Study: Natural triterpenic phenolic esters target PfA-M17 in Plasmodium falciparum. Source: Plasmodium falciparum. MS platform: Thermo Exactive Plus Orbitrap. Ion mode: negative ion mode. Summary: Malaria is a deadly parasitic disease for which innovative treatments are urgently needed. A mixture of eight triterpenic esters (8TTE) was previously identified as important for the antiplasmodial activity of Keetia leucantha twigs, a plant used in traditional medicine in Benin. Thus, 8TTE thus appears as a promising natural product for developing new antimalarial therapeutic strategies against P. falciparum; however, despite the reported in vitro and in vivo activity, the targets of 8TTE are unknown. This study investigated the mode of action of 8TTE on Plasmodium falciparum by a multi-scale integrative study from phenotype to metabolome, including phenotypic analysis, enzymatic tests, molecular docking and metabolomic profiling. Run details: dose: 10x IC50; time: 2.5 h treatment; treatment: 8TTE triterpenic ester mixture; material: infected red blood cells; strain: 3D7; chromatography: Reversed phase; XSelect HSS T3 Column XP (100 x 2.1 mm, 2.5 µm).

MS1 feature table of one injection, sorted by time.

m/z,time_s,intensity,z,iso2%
537.355,1143,1.9e6,1,-
346.179,1143,1.7e6,1,29
348.201,1143,1.5e6,-,-
304.194,1143,1.5e6,-,-
593.417,1143,1.2e6,1,-
607.397,1143,1.1e6,1,-
315.181,1143,1.1e6,-,-
347.204,1143,7.8e5,-,-
499.376,1143,7.0e5,-,-
543.402,1143,6.9e5,1,-
415.231,1143,6.0e5,-,-
579.402,1144,2.9e6,1,-
357.276,1144,2.2e6,1,-
416.227,1144,1.4e6,-,-
371.223,1144,1.3e6,-,-
591.402,1144,9.7e5,1,-
595.433,1144,8.5e5,-,-
527.407,1144,8.0e5,-,-
611.428,1144,6.6e5,-,-
609.412,1144,6.5e5,-,-
395.328,1144,5.2e5,-,-
353.208,1144,4.8e5,-,-
555.474,1144,1.3e6,1,-
623.500,1144,1.2e6,1,-
634.444,1144,5.9e5,-,-
332.244,1145,1.4e6,1,-
346.260,1145,1.4e6,1,-
250.217,1145,1.1e6,-,-
623.391,1145,1.1e6,1,-
373.312,1145,8.2e5,-,-
372.312,1145,5.0e5,-,-
374.308,1145,3.6e6,1,-
555.365,1145,1.1e6,1,-
581.381,1145,1.1e6,1,-
385.235,1145,5.6e5,-,-
539.370,1146,2.6e6,1,-
341.197,1146,1.8e6,1,-
294.207,1146,1.3e6,1,-
273.171,1146,8.6e5,-,-
541.459,1146,1.0e6,1,-
309.255,1146,5.1e5,-,-
471.344,1147,3.1e6,1,-
605.417,1147,1.3e6,1,-
538.386,1147,1.2e6,1,-
418.206,1147,7.4e5,-,-
568.396,1147,6.6e5,-,-
607.506,1147,5.9e5,-,-
625.370,1147,4.7e5,-,-
383.255,1147,5.1e6,1,-
344.244,1147,4.8e6,1,-
395.291,1147,3.3e6,1,-
537.391,1147,1.9e6,1,18
285.218,1147,1.7e6,-,-
436.307,1147,1.3e6,1,-
541.350,1147,1.1e6,1,-
521.360,1147,1.1e6,1,-
269.176,1147,9.7e5,-,-
358.260,1147,7.9e5,-,-
264.137,1147,7.5e5,-,-
529.386,1147,6.3e5,-,-
311.199,1147,5.4e5,-,-
513.391,1147,5.0e5,-,-
339.229,1148,2.7e6,1,-
399.250,1148,1.6e6,1,-
382.260,1148,1.3e6,-,-
330.184,1148,1.1e6,-,-
582.412,1148,9.1e5,1,-
275.186,1148,8.8e5,-,-
611.391,1148,8.3e5,-,-
509.396,1148,7.4e5,-,-
304.213,1148,5.4e5,-,-
577.422,1148,5.3e5,-,-
337.214,1148,5.0e5,-,-
266.212,1149,4.0e6,1,-
412.271,1149,3.0e6,1,-
385.307,1149,2.9e6,1,-
358.223,1149,2.8e6,-,-
627.422,1149,8.4e5,-,-
408.312,1149,6.0e5,-,-
334.179,1149,5.8e5,-,-
394.223,1149,5.6e5,-,-
262.181,1149,5.5e5,-,-
493.365,1149,4.8e5,-,-
374.245,1149,1.8e6,-,-
252.197,1149,1.1e6,-,-
629.402,1150,1.8e6,1,-
458.313,1150,1.4e6,1,-
288.218,1150,3.3e6,1,-
352.190,1150,2.7e6,1,34
543.365,1150,2.0e6,1,-
386.291,1150,6.9e5,-,-
404.265,1150,6.4e5,-,-
306.207,1150,5.8e5,-,-
302.233,1150,5.2e5,-,-
322.275,1150,4.7e5,-,-
281.176,1151,4.6e6,1,-
559.396,1151,3.1e6,1,-
375.250,1151,3.1e6,1,-
380.244,1151,2.7e6,1,-
335.211,1151,2.5e6,1,30
